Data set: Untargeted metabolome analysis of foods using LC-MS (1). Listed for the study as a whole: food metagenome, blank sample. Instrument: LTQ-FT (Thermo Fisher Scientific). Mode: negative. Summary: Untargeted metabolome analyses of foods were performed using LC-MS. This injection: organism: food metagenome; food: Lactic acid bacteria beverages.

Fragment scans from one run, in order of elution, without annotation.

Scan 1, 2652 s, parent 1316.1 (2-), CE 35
mass	norm. int.
1223.2	1000
1232.2	756
1298.1	606
1205.7	225
1275.1	178
1214.2	173
1285.2	142
1292.1	119
1186.5	109
1275.7	103

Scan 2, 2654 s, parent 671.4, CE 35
mass	norm. int.
330.2	1000
653.5	363
654.5	277
340.4	225
543.5	76
540.3	69
542.5	62
312.2	62
458.3	55
357.3	42

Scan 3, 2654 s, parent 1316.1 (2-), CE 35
mass	norm. int.
1223.2	1000
1298.2	577
1232.1	442
1275.1	299
1292.1	196
1205.5	149
1232.7	146
1214.2	142
1976.3	140
1427.7	83

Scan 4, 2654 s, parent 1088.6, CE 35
mass	norm. int.
1070.5	1000
897.4	323
1006.9	173
998.0	156
817.5	113
1019.0	105
997.4	68
1034.2	68
1071.6	61
1028.0	51

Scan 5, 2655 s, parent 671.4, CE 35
mass	norm. int.
330.2	1000
654.5	423
653.5	330
340.2	223
331.2	218
655.4	152
543.5	122
542.4	80
540.3	65
313.3	62

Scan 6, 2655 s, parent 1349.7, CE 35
mass	norm. int.
1331.6	1000
1121.6	834
958.5	812
974.5	690
586.3	330
1190.6	309
583.5	171
975.4	162
713.5	157
749.3	119

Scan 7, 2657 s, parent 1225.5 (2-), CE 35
mass	norm. int.
1126.6	1000
1063.7	781
1054.5	572
1075.5	336
1135.5	313
1965.7	284
1084.5	228
1117.4	206
1066.7	190
1055.2	167

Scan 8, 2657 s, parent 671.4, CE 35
mass	norm. int.
330.2	1000
654.4	396
653.4	355
340.2	207
312.2	141
543.4	110
458.3	100
496.3	77
542.4	69
540.2	50

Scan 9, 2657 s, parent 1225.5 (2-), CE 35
mass	norm. int.
1054.5	1000
1063.6	717
1126.6	668
1135.6	389
1075.4	353
1117.5	263
1066.5	215
1084.5	161
1207.5	137
1060.4	81

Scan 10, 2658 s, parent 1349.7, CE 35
mass	norm. int.
1331.6	1000
974.6	838
958.4	699
1121.6	659
586.4	380
583.5	231
1190.6	177
976.4	141
749.5	140
1305.6	131

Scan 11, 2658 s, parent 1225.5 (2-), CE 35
mass	norm. int.
1126.8	1000
1063.8	801
1054.5	465
1055.2	391
1135.8	360
1075.7	344
1117.8	321
1066.7	153
1085.2	127
1045.8	121

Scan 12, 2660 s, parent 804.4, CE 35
mass	norm. int.
675.4	1000
786.5	292
560.4	185
487.4	70
760.6	63
542.4	61
742.5	61
657.4	33
443.4	27
245.2	27

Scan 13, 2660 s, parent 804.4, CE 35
mass	norm. int.
675.4	1000
676.4	389
786.4	354
560.4	186
787.5	110
487.3	97
542.4	67
742.4	64
760.5	61
561.4	52

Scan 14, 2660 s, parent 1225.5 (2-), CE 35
mass	norm. int.
1126.6	1000
1054.7	750
1063.7	664
1135.6	366
1117.6	355
1075.5	244
1084.6	242
1066.5	155
1045.9	103
1207.6	102

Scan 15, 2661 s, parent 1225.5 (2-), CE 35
mass	norm. int.
1126.6	1000
1054.5	657
1063.5	648
1135.6	413
1117.5	343
1075.5	261
1084.6	183
1194.6	105
1066.7	85
1207.5	83

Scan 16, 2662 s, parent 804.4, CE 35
mass	norm. int.
675.4	1000
786.3	280
560.4	194
487.4	91
542.3	69
742.5	64
760.6	59
245.2	36
657.5	31
243.2	20

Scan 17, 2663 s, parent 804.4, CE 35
mass	norm. int.
675.4	1000
676.5	421
786.4	313
560.3	154
787.5	136
487.4	71
561.5	67
760.5	64
742.4	59
542.4	52

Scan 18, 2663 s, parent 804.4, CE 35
mass	norm. int.
676.5	1000
677.4	314
787.4	302
675.7	270
561.4	145
788.5	133
543.4	71
743.5	65
560.3	56
761.5	55

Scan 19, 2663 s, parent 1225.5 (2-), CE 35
mass	norm. int.
1126.6	1000
1063.6	695
1054.7	683
1135.6	345
1117.7	306
1075.7	223
1084.6	196
1207.6	165
1066.8	152
1045.6	86

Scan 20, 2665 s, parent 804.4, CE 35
mass	norm. int.
675.4	1000
786.4	234
560.4	196
760.4	98
542.5	84
487.4	70
742.5	62
245.1	34
657.4	29
443.4	22

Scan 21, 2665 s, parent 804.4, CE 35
mass	norm. int.
675.4	1000
676.5	384
786.4	314
560.4	134
787.4	132
487.3	110
561.3	70
542.5	69
760.5	58
742.5	44

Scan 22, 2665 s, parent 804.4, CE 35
mass	norm. int.
676.4	1000
787.4	345
677.5	236
675.6	199
561.4	182
788.4	72
761.5	71
488.4	65
743.4	62
560.3	61

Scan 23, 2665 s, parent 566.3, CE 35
mass	norm. int.
548.3	1000
326.2	502
435.3	298
417.3	163
239.1	107
437.4	42
352.8	28
238.1	20

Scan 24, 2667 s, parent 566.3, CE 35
mass	norm. int.
548.4	1000
326.3	455
435.3	257
417.2	155
239.2	94
437.4	29
353.3	22

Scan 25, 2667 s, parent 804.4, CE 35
mass	norm. int.
676.5	1000
787.4	374
677.4	247
675.6	169
561.4	139
788.5	96
761.4	74
543.4	61
560.5	56
743.4	54

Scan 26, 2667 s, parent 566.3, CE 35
mass	norm. int.
548.4	1000
326.2	456
549.4	246
435.3	246
417.3	116
239.2	114
327.3	92
436.3	57
418.3	40
437.3	37

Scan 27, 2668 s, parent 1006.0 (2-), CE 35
mass	norm. int.
975.0	1000
988.0	926
834.9	784
892.0	354
982.1	348
1170.4	236
843.9	187
812.9	174
966.0	148
823.5	140

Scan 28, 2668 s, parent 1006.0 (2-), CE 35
mass	norm. int.
975.3	1000
988.2	942
835.1	915
892.2	260
982.0	205
813.2	153
844.2	148
1170.5	142
973.2	128
966.3	121

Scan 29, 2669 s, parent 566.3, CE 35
mass	norm. int.
548.3	1000
326.3	458
435.3	250
417.3	134
239.2	82
437.3	34
255.2	23
353.2	22

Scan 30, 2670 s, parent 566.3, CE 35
mass	norm. int.
548.3	1000
326.3	567
549.4	304
435.3	225
417.2	137
239.2	119
327.3	89
436.4	70
418.4	48
437.4	37

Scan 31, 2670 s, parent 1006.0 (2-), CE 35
mass	norm. int.
975.2	1000
988.2	913
835.1	872
982.1	207
844.2	167
892.0	164
1170.5	131
813.2	127
966.2	121
892.6	112

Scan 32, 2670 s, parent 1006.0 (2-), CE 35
mass	norm. int.
975.0	1000
988.0	976
835.0	840
982.0	330
892.0	236
1170.6	169
813.0	163
844.1	161
973.0	114
966.1	109

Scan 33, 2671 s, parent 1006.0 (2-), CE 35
mass	norm. int.
835.3	1000
975.4	954
988.4	877
989.1	308
982.8	287
976.1	273
892.6	256
844.3	196
813.2	156
892.0	134

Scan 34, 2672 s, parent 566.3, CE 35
mass	norm. int.
548.4	1000
326.2	465
549.4	262
435.3	258
239.1	125
417.2	121
327.4	105
436.3	65
418.3	42
437.4	35

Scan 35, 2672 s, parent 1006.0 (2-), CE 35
mass	norm. int.
988.2	1000
975.2	974
835.2	959
982.2	402
892.2	340
844.2	204
1170.4	147
813.2	140
966.3	127
823.5	114

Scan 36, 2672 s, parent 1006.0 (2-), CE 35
mass	norm. int.
975.0	1000
988.0	828
835.0	769
982.0	348
892.0	256
844.0	166
1170.4	152
813.0	130
823.6	118
966.0	117

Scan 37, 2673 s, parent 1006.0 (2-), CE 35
mass	norm. int.
975.4	1000
835.3	992
988.3	973
982.3	328
892.3	301
989.0	199
976.1	171
813.3	154
844.7	150
966.4	139

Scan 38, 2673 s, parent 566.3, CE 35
mass	norm. int.
549.4	1000
327.3	349
550.3	274
326.3	205
436.3	184
239.1	86
418.3	77
328.4	68
240.2	53
435.3	51

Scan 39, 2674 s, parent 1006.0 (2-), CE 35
mass	norm. int.
988.3	1000
975.4	991
835.3	970
892.3	289
982.3	288
989.1	201
844.7	174
836.1	155
976.1	152
1170.4	135

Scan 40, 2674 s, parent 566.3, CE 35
mass	norm. int.
549.3	1000
327.3	297
550.3	245
326.2	206
436.2	198
418.2	83
239.1	80
435.3	60
437.2	52
240.2	48

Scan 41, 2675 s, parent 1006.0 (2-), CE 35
mass	norm. int.
988.8	1000
976.2	631
835.4	620
836.1	479
975.4	437
982.8	287
844.5	197
1960.0	170
893.0	169
892.4	160

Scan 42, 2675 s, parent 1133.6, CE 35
mass	norm. int.
1078.6	1000
1018.0	883
1102.9	602
1025.6	560
1036.0	531
1056.1	465
980.5	428
878.1	382
802.5	334
566.0	292

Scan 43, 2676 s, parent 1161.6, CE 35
mass	norm. int.
1032.6	1000
917.7	240
1143.5	229
520.5	107
1117.7	95
673.5	65
1099.7	56
1014.5	49
373.4	42
899.6	37

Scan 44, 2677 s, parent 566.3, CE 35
mass	norm. int.
549.4	1000
327.3	327
550.3	240
326.2	226
436.3	220
418.3	103
435.3	79
239.1	69
417.4	49
240.1	47

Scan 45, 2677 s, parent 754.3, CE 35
mass	norm. int.
705.1	1000
646.3	1000
622.5	956
732.1	936
664.5	625
734.4	604
527.3	541
536.8	521
620.2	469
708.4	468

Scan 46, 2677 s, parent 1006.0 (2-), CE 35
mass	norm. int.
975.7	1000
988.8	956
835.4	739
982.8	380
836.2	351
892.4	190
844.4	188
893.2	133
989.5	133
973.7	128

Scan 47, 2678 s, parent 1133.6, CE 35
mass	norm. int.
1115.3	1000
1102.5	745
1034.3	391
1112.7	391
1052.3	386
1072.8	221
1003.4	213
492.3	187
1035.6	107

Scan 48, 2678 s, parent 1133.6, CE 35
mass	norm. int.
730.6	1000
1018.6	611
1103.2	503
1060.3	362
758.3	330
1098.5	328
1116.6	307
1078.6	298
973.0	297
936.8	293

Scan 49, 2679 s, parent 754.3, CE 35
mass	norm. int.
723.5	1000
566.3	907
732.2	802
620.2	704
646.5	660
721.5	470
615.3	464
521.6	416
736.6	413
628.4	379

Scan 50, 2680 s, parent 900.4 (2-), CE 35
mass	norm. int.
879.2	1000
870.1	526
883.2	343
876.8	232
836.1	226
827.3	220
885.6	203
799.1	173
830.4	127
882.6	122

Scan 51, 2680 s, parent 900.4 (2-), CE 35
mass	norm. int.
879.2	1000
870.2	520
883.0	259
885.6	238
836.2	203
843.7	194
876.8	166
864.2	139
827.4	133
883.7	127

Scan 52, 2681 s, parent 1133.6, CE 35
mass	norm. int.
1115.2	1000
1111.2	707
819.4	676
561.6	401
1017.5	333
613.9	327
454.0	287
1060.5	254
899.7	236
1110.0	180

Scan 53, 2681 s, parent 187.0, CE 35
mass	norm. int.
107.0	1000
79.9	597
80.8	456
187.1	76
171.1	60
123.0	41
143.0	38
169.2	28

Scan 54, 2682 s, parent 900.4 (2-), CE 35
mass	norm. int.
879.3	1000
870.2	526
885.7	256
882.9	255
836.2	232
876.9	221
883.5	205
843.7	189
827.3	168
808.1	159

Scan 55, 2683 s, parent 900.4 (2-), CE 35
mass	norm. int.
879.1	1000
883.2	379
869.9	359
876.8	284
885.5	264
836.1	247
827.5	182
870.6	176
785.9	130
799.1	124

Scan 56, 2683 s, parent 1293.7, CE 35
mass	norm. int.
967.5	1000
1176.6	370
740.6	315
949.5	275
1275.7	228
853.4	198
723.4	149
1107.8	138
1040.7	120
683.6	119

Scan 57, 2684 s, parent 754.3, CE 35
mass	norm. int.
656.3	1000
615.4	882
451.4	555
417.4	536
579.2	435
526.5	375
625.3	353
724.5	342
556.0	275
735.6	255

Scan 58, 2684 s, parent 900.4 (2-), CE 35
mass	norm. int.
879.3	1000
870.2	536
883.3	362
880.1	222
836.2	198
885.7	191
871.0	173
877.6	155
876.8	150
828.1	145

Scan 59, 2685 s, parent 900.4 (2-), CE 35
mass	norm. int.
879.1	1000
870.1	482
883.0	376
885.6	245
876.7	211
836.1	192
827.3	181
843.5	177
786.1	140
861.2	135

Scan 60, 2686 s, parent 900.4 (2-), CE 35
mass	norm. int.
879.2	1000
870.2	545
827.6	259
885.8	237
883.5	232
882.9	185
843.6	171
876.8	171
786.1	145
795.1	131
